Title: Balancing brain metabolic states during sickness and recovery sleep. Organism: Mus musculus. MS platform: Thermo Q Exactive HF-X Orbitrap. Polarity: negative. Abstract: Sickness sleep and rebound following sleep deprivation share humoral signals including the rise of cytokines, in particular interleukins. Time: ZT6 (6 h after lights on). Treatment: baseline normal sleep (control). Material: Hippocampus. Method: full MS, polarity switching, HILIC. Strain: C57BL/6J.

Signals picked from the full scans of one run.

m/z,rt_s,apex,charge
156.9492,714,6.4e5,-
159.9850,714,3.6e5,-
93.0343,715,4.6e6,-
156.9302,715,6.8e5,-
320.9773,715,3.1e5,-
174.9381,716,2.2e6,-
112.0513,716,2.1e6,-
117.0190,716,3.5e5,-
521.9823,717,3.8e5,-
138.0193,718,3.8e6,-
143.1074,718,3.5e6,-
157.1229,720,4.5e6,-
338.9879,720,2.4e6,1
174.9749,720,2.3e6,-
168.9904,720,1.3e6,-
129.0190,720,7.7e5,-
350.9084,720,5.5e5,-
174.9694,720,4.5e5,-
87.0449,721,3.4e6,-
112.0513,721,2.4e6,-
134.0468,721,1.6e6,1
514.9516,721,5.7e5,-
173.0088,721,3.3e5,-
93.0343,722,4.6e6,-
73.0293,722,3.0e6,-
354.8785,722,4.8e5,-
101.0605,723,4.3e6,-
176.9603,723,3.7e6,-
96.9693,723,3.1e6,-
216.9248,723,4.6e5,-
327.8389,723,3.2e5,-
143.1073,724,4.0e6,-
129.0917,724,2.6e6,-
237.0070,724,4.8e5,-
174.9375,726,2.2e6,-
174.9430,726,4.7e5,-
334.8887,726,4.6e5,-
350.8673,726,3.8e5,-
219.1749,727,4.2e6,-
174.9518,727,2.4e6,-
166.9932,727,1.3e6,-
138.9351,727,4.1e5,-
87.9766,727,3.6e5,-
87.0449,729,3.4e6,-
174.9384,729,1.8e6,-
332.9094,729,1.2e6,-
121.0291,730,4.2e6,-
84.0089,730,2.0e6,1
73.0293,731,3.1e6,-
174.9749,731,2.1e6,-
350.9715,731,3.7e5,-
236.9118,732,9.8e5,-
276.8796,733,3.0e5,-
93.0343,734,4.4e6,-
143.1074,734,3.4e6,-
272.8869,734,6.2e5,-
350.9076,734,5.3e5,-
101.0605,735,4.3e6,-
174.9369,735,2.0e6,-
890.7857,735,3.3e5,-
219.1748,736,4.1e6,-
89.0241,736,1.7e6,-
138.0193,738,3.7e6,-
214.9361,738,2.8e6,-
156.9302,738,6.0e5,-
256.8708,738,6.0e5,-
156.9492,738,4.9e5,-
196.8944,738,4.2e5,-
133.0139,738,3.9e5,-
96.9693,739,3.0e6,-
174.9377,739,2.1e6,-
134.0468,739,1.6e6,-
275.8813,739,1.2e6,-
174.9632,739,9.3e5,-
174.9478,739,4.8e5,-
116.9282,740,7.4e5,-
121.0291,741,4.1e6,-
73.0292,741,3.1e6,-
234.9353,742,6.7e5,-
106.9644,742,4.6e5,-
129.0917,744,2.8e6,-
174.9361,745,8.9e5,-
156.9613,745,5.5e5,-
889.8004,745,4.1e5,-
350.9729,745,3.4e5,-
266.8968,745,3.0e5,-
512.8314,746,6.7e5,-
121.0291,748,4.6e6,-
214.9362,748,2.3e6,-
156.9421,748,5.2e5,-
87.0449,749,3.6e6,-
336.8680,749,2.2e6,-
171.1387,749,2.1e6,-
178.9148,749,1.0e6,-
358.8372,749,5.3e5,1
138.9352,749,3.3e5,-
93.0343,750,4.8e6,-
219.1749,750,4.3e6,-
89.0242,751,1.9e6,-
255.2324,752,1.9e6,1
174.9519,752,1.9e6,-
174.9375,752,1.9e6,-
534.8694,752,4.1e5,-
174.9142,752,3.0e5,-
87.0449,753,3.6e6,-
283.2636,753,1.2e6,1
96.9694,754,3.0e6,-
156.9297,755,5.8e5,-
121.0292,757,4.5e6,-
73.0293,757,3.0e6,-
174.9526,757,1.8e6,-
88.0402,757,5.8e5,-
174.9689,757,3.1e5,-
129.0918,758,2.7e6,-
89.0243,758,1.7e6,-
358.9057,758,7.5e5,-
350.9100,758,4.9e5,-
101.0606,759,4.5e6,-
143.1074,759,3.6e6,-
87.0449,759,3.5e6,-
214.9363,759,2.3e6,-
350.9082,759,5.1e5,-
350.8670,759,3.6e5,-
138.0193,760,3.6e6,-
174.9379,760,1.9e6,-
174.9757,760,1.1e6,-
320.0616,761,1.2e6,1
496.0257,761,1.1e6,1
302.0512,761,4.2e5,-
87.0450,762,3.2e6,-
112.0514,763,2.5e6,-
89.0242,764,1.8e6,-
143.1074,766,3.8e6,-
350.9307,767,4.3e5,-
237.9072,768,7.2e5,-
219.1750,769,4.2e6,-
129.0918,769,2.8e6,-
101.0605,770,4.5e6,-
143.1074,770,3.4e6,-
73.0293,770,3.0e6,-
93.0011,770,1.1e6,-
350.9096,770,3.1e5,-
218.8981,770,3.0e5,-
93.0343,771,4.6e6,-
87.0449,772,2.9e6,-
138.0193,776,3.9e6,-
84.0089,776,2.0e6,-
143.1074,777,3.5e6,-
174.9755,777,1.3e6,-
156.9621,777,4.2e5,-
112.9370,778,1.3e6,-
156.9495,778,5.3e5,-
166.9933,779,1.0e6,-
288.9006,779,3.1e5,-
94.9901,781,4.5e6,-
176.9604,781,2.4e6,-
174.9357,781,3.0e5,-
93.0343,782,4.9e6,-
157.1229,782,4.7e6,-
73.0293,782,3.0e6,-
134.0469,782,1.8e6,-
89.0242,782,1.6e6,-
115.0397,782,9.6e5,1
801.8201,782,3.2e5,-
138.0193,784,3.7e6,-
214.9362,784,1.9e6,-
317.8732,784,1.2e6,-
166.9932,784,1.1e6,-
216.9248,784,4.7e5,-
176.9603,786,2.6e6,-
196.9756,786,3.0e5,-
157.1229,787,4.7e6,-
101.0605,787,4.5e6,-
87.0449,787,3.4e6,-
726.7934,787,2.3e6,-
174.9520,787,1.7e6,-
89.0242,787,1.7e6,-
902.7563,788,4.0e5,-
121.0291,789,4.4e6,-
73.0293,789,3.1e6,-
129.0917,789,2.7e6,-
156.9624,789,3.3e5,-
138.0192,790,3.9e6,-
143.1073,790,3.7e6,-
174.9378,790,1.4e6,-
174.9755,790,1.1e6,-
350.9326,790,4.8e5,-
156.9300,790,4.5e5,-
84.0088,792,2.2e6,1
174.9692,792,3.8e5,-
350.9074,797,4.4e5,-
94.9900,798,4.2e6,-
87.0449,798,3.5e6,-
112.0513,800,2.9e6,-
89.0242,801,1.5e6,-
397.8393,801,3.1e5,-
171.1387,803,1.8e6,-
219.1749,804,4.2e6,-
143.1073,804,3.8e6,-
350.9076,804,4.6e5,-
93.0343,805,4.7e6,-
96.9693,805,2.8e6,-
112.0513,805,2.4e6,-
129.0554,805,5.0e5,-
174.9526,806,1.5e6,-
174.9632,806,4.3e5,-
84.0088,808,1.9e6,-
143.1073,809,3.7e6,-
73.0293,809,2.8e6,-
166.9932,809,1.2e6,-
687.9187,809,3.4e5,-
94.9901,810,3.8e6,-
174.9371,810,1.3e6,-
145.0979,810,7.0e5,-
156.9298,810,3.9e5,-
863.8831,810,3.0e5,-
174.9516,812,1.5e6,-
89.0242,812,1.4e6,-
775.9003,812,3.1e5,-
78.9588,813,4.7e6,-
94.9902,813,3.4e6,-
112.0513,816,2.5e6,-
89.0242,816,1.4e6,-
174.9743,816,1.2e6,-
174.9525,817,1.4e6,-
129.0917,818,2.6e6,-
158.1263,818,5.5e5,-
238.8834,819,5.5e5,-
96.9693,821,2.6e6,-
121.0292,822,4.5e6,-
101.0605,822,4.5e6,-
219.1749,822,4.4e6,-
87.0449,822,3.6e6,-
93.0010,822,1.2e6,-
512.8316,822,5.7e5,-
138.0193,823,3.8e6,-
94.9901,823,3.5e6,-
73.0293,823,3.0e6,-
414.8548,823,1.3e6,-
478.7897,823,5.5e5,-
174.9376,824,1.2e6,-
156.9297,824,3.5e5,-
198.9082,826,8.7e5,-
174.9733,826,6.5e5,-
93.0343,827,4.8e6,-
398.8236,827,3.6e6,-
209.8929,827,4.1e5,-
93.0343,828,4.5e6,-
143.1074,830,3.7e6,-
494.8213,830,2.2e6,-
87.0449,831,3.5e6,-
129.0918,831,2.6e6,-
670.7857,831,1.0e6,-
516.8029,831,3.7e5,-
178.9149,831,3.7e5,-
79.7153,831,3.2e5,-
101.0605,832,4.6e6,-
96.9694,832,2.6e6,-
171.1388,832,1.8e6,-
183.1122,833,1.2e6,-
93.0011,833,1.1e6,-
176.9603,835,2.0e6,-
166.9933,835,1.4e6,-
158.9250,836,3.3e6,-
73.0293,836,2.7e6,-
112.0514,836,2.5e6,-
214.9363,836,1.7e6,-
174.9748,836,1.2e6,-
174.9398,836,5.1e5,-
156.9614,836,3.6e5,-
173.1041,837,3.3e6,1
96.9694,837,2.7e6,-
131.0823,837,4.9e5,-
183.1122,839,2.0e6,-
525.0316,839,3.3e5,-
87.0449,841,3.5e6,-
112.0514,841,2.2e6,-
174.9518,841,1.3e6,-
234.9353,842,6.6e5,-
138.0193,843,3.7e6,-
129.0918,843,2.7e6,-
176.9604,843,2.2e6,-
174.9377,843,1.2e6,-
156.9300,843,3.4e5,-
219.1750,844,4.1e6,-
87.0449,844,3.4e6,-
84.0089,844,2.0e6,1
112.9853,844,7.6e5,-
156.9426,844,3.9e5,-
93.0011,845,1.0e6,-
96.9693,846,2.6e6,-
78.9589,848,4.4e6,-
101.0605,848,4.3e6,-
129.0918,848,2.6e6,-
174.9518,848,1.4e6,-
350.9075,848,3.4e5,-
174.9645,848,3.0e5,-
121.0292,849,4.3e6,-
112.0514,849,2.2e6,-
174.9753,849,1.1e6,-
93.0343,850,4.6e6,-
73.0293,850,2.9e6,-
96.9694,850,2.8e6,-
134.0469,850,1.6e6,-
196.9381,850,1.1e6,-
174.9383,850,9.4e5,-
94.9901,853,3.1e6,-
87.0449,854,3.4e6,-
174.9744,854,1.1e6,-
174.9633,854,3.2e5,-
143.1074,855,3.9e6,-
121.0292,857,4.5e6,-
219.1750,857,4.3e6,-
138.0193,857,4.0e6,-
94.9901,858,3.2e6,-
93.0343,859,4.8e6,-
179.0556,859,1.2e6,-
134.0469,860,1.6e6,-
157.1230,861,4.8e6,-
73.0293,861,2.9e6,-
112.0513,861,2.5e6,-
174.9374,861,1.1e6,-
96.9693,862,2.7e6,-
214.9362,862,1.5e6,-
350.9098,862,3.1e5,-
101.0605,863,4.5e6,1
89.0242,863,1.4e6,-
790.8304,863,5.3e5,-
171.1387,864,1.7e6,-
112.0513,866,2.3e6,-
174.9517,866,1.4e6,-
174.9748,866,1.1e6,-
350.9079,867,4.0e5,-
174.9620,868,6.0e5,-
174.9520,869,1.3e6,-
93.0010,869,1.1e6,-
174.9380,869,1.0e6,-
174.9759,869,9.1e5,-
94.9901,870,2.9e6,-
78.9588,871,3.9e6,-
129.0917,871,2.6e6,-
112.0513,871,2.5e6,-
176.9603,871,2.2e6,-
174.9368,871,9.9e5,-
121.0291,872,4.5e6,-
143.1073,872,3.6e6,-
966.7943,872,3.4e5,-
174.9632,874,4.1e5,-
94.9899,877,2.5e6,-
350.9325,877,3.9e5,-
214.9362,878,1.4e6,-
179.0556,878,1.2e6,-
902.7563,878,3.0e5,-
143.1074,879,3.6e6,-
166.9933,879,1.2e6,-
93.0010,879,9.8e5,-
174.9749,880,1.1e6,-
158.9249,880,4.5e5,-
121.0292,881,4.4e6,-
78.9589,881,4.1e6,-
73.0293,881,2.9e6,-
550.8295,881,8.1e5,1
156.9613,881,3.5e5,-
174.9697,881,3.1e5,-
94.9900,883,3.0e6,-
112.0513,883,2.4e6,-
174.9757,883,8.4e5,-
94.9804,886,4.3e6,-
174.9372,886,1.0e6,-
115.0397,886,9.8e5,1
156.9299,886,3.2e5,-
93.0011,888,9.9e5,-
101.0605,889,4.2e6,-
78.9588,889,3.9e6,-
94.9901,889,2.7e6,-
96.9693,889,2.6e6,-
84.0089,889,1.8e6,-
174.9518,889,1.4e6,-
350.9071,889,4.1e5,-
156.9611,889,3.2e5,-
143.1073,890,3.6e6,-
171.1387,890,1.7e6,-
157.1229,891,4.9e6,-
219.1749,891,4.2e6,-
112.0513,891,2.9e6,-
129.0917,892,2.7e6,-
89.0242,892,1.3e6,-
176.9603,894,2.1e6,-
174.9380,894,1.0e6,-
121.0291,895,4.4e6,-
78.9588,895,4.1e6,-
174.9739,895,8.2e5,-
219.1749,898,3.8e6,-
94.9899,899,2.7e6,-
96.9693,899,2.7e6,-
112.0513,899,2.5e6,-
179.0556,899,1.1e6,-
889.8024,899,3.5e5,-
73.0293,900,3.0e6,-
174.9520,900,1.4e6,-
